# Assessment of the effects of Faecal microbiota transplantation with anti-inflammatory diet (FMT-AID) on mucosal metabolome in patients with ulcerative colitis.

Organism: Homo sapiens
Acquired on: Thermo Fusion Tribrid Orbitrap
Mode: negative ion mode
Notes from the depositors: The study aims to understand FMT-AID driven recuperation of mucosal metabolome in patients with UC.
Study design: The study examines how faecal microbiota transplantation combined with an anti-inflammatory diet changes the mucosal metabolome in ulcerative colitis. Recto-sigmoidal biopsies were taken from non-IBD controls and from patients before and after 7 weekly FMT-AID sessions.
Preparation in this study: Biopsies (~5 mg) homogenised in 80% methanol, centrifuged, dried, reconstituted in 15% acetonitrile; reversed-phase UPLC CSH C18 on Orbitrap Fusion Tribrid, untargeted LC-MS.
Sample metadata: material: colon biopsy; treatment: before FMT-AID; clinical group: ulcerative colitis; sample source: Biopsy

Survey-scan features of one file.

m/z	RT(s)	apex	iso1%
373.1003	246	1.7e4	-
337.0357	246	1.7e4	-
325.8623	246	1.5e4	-
384.0329	246	1.5e4	-
414.0434	246	1.3e4	-
190.8884	246	1.1e4	-
306.9377	246	1.1e4	-
208.9346	246	1.1e4	-
173.0138	246	1.0e4	-
369.8611	246	1.0e4	-
440.8892	246	9.7e3	-
495.1848	246	9.4e3	-
306.0580	246	9.4e3	-
399.2001	246	8.8e3	-
215.0328	246	8.4e3	-
408.1528	246	8.2e3	-
240.9029	246	7.1e3	-
336.8908	246	6.9e3	-
212.0566	246	6.9e3	-
251.0787	248	5.0e4	-
338.9889	248	2.7e4	-
300.1203	248	2.5e4	-
266.0897	248	2.4e4	-
174.0020	248	1.8e4	-
391.0162	248	1.6e4	-
295.0938	248	1.5e4	-
375.8781	248	1.2e4	-
291.8838	248	1.1e4	-
322.8870	248	1.0e4	-
286.9699	248	8.8e3	-
286.9085	248	8.4e3	-
259.9338	248	7.7e3	-
283.9134	248	7.7e3	-
328.9039	248	7.3e3	-
262.9119	248	7.3e3	-
315.0836	250	4.1e4	-
332.0738	250	2.1e4	-
160.9354	250	1.8e4	-
418.0970	250	1.7e4	-
305.0548	250	1.7e4	-
